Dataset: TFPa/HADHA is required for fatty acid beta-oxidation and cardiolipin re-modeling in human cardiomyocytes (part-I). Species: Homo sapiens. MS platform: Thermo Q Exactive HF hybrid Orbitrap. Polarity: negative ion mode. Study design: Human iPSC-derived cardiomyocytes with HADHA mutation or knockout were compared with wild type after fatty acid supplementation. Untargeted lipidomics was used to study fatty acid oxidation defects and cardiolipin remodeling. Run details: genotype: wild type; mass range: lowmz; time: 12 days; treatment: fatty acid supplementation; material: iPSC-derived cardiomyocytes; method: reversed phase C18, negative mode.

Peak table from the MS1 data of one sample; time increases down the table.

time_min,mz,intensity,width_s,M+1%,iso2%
0.13,119.9458,4.3e5,4,-,-
0.19,208.3655,1.2e5,2,-,-
0.19,215.8837,1.2e5,2,-,-
0.20,116.9333,5.2e5,7,-,-
0.20,112.9844,1.6e5,9,-,-
0.21,119.9458,4.7e5,6,-,-
0.22,123.9009,2.7e5,6,-,-
0.28,246.9812,1.3e5,11,-,-
0.31,212.1287,5.8e5,7,-,-
0.31,212.0522,1.2e5,2,-,-
0.31,141.0000,4.4e5,5,-,-
0.31,212.0933,1.9e5,16,-,-
0.32,212.1350,2.5e5,2,-,-
0.33,134.0348,2.3e5,16,-,-
0.34,212.0652,8.3e5,14,-,-
0.35,269.0304,2.7e5,3,-,-
0.35,259.8159,5.1e5,2,-,-
0.35,135.9013,1.4e5,1,-,-
0.36,268.8011,9.7e5,1,-,-
0.36,367.2440,9.4e5,2,16,38
0.36,158.8458,8.6e5,3,-,-
0.36,179.8398,8.5e5,2,-,-
0.36,161.8413,8.2e5,2,-,-
0.36,181.8367,7.7e5,2,-,-
0.36,121.9428,5.1e5,2,-,-
0.36,150.8856,4.5e5,2,-,-
0.36,196.8106,4.2e5,2,-,-
0.36,180.8588,3.4e5,2,-,-
0.36,152.8826,3.2e5,2,-,-
0.36,204.8249,2.9e5,1,-,-
0.36,220.9706,2.8e5,1,-,-
0.36,210.8421,2.7e5,1,-,-
0.36,174.8600,2.2e5,1,-,-
0.36,194.9054,1.7e5,2,-,-
0.36,494.1061,1.7e5,2,-,-
0.36,151.8731,1.6e5,2,-,-
0.36,215.0675,1.4e5,3,-,-
0.36,203.0565,1.3e5,3,-,-
0.36,176.8581,1.3e5,2,-,-
0.36,167.8357,1.2e5,2,-,-
0.37,154.8679,7.1e5,2,-,-
0.37,189.8570,5.7e5,2,-,-
0.37,152.8710,4.8e5,2,-,-
0.37,132.8991,4.8e5,2,-,-
0.37,171.9461,4.0e5,2,-,-
0.37,125.8720,3.9e5,2,-,-
0.37,157.8617,3.4e5,2,-,-
0.37,156.8649,3.4e5,2,-,-
0.37,137.8908,3.3e5,2,-,-
0.37,174.0399,3.2e5,3,-,-
0.37,203.0013,3.2e5,2,-,-
0.37,394.2631,2.9e5,1,-,-
0.37,213.8887,2.9e5,2,-,-
0.37,141.8670,2.6e5,2,-,-
0.37,177.8591,2.0e5,2,-,-
0.37,169.8331,1.8e5,2,-,-
0.37,127.8691,1.7e5,2,-,-
0.37,212.0865,7.6e5,15,-,-
0.37,132.0192,6.8e5,13,-,-
0.37,133.9906,2.5e5,2,-,-
0.37,115.0025,2.0e5,3,-,-
0.37,185.0814,1.5e5,2,-,-
0.37,178.0502,1.4e5,2,-,-
0.37,201.0764,1.2e5,3,-,-
0.37,140.9852,1.2e5,3,-,-
0.38,230.9965,8.8e5,2,-,-
0.38,390.1594,8.0e5,3,-,-
0.38,297.0797,7.8e5,2,-,-
0.38,433.0170,4.2e5,2,-,-
0.38,185.0271,4.1e5,2,-,-
0.38,129.0546,2.9e5,3,-,-
0.38,115.0388,2.8e5,2,-,-
0.38,143.0703,2.6e5,3,-,-
0.38,145.0860,2.4e5,2,-,-
0.38,139.0060,2.1e5,2,-,-
0.38,213.9633,1.7e5,2,-,-
0.38,199.0062,1.5e5,2,-,-
0.38,155.0704,1.3e5,2,-,-
0.38,329.1906,1.3e5,3,-,-
0.38,115.0752,1.3e5,5,-,-
0.38,211.0971,1.2e5,2,-,-
0.39,426.9679,8.3e5,2,-,-
0.39,276.0772,6.3e5,2,-,-
0.39,545.1821,5.0e5,2,-,-
0.39,543.1659,4.6e5,2,31,-
0.39,160.9345,4.3e5,2,-,-
0.39,457.1371,3.5e5,2,-,-
0.39,226.0578,3.4e5,2,-,-
0.39,186.1128,3.3e5,2,-,-
0.39,337.0540,2.6e5,2,-,-
0.39,159.1017,2.2e5,2,-,-
0.39,241.0289,2.1e5,2,-,-
0.39,305.0472,1.9e5,2,-,-
0.40,265.1480,9.7e5,1,-,-
0.40,106.0398,7.9e5,12,-,-
0.40,407.1178,7.7e5,2,-,-
0.40,292.0723,7.0e5,2,-,-
0.40,275.0541,6.5e5,2,-,-
0.40,491.2324,6.2e5,1,-,-
0.40,297.1530,5.6e5,1,-,-
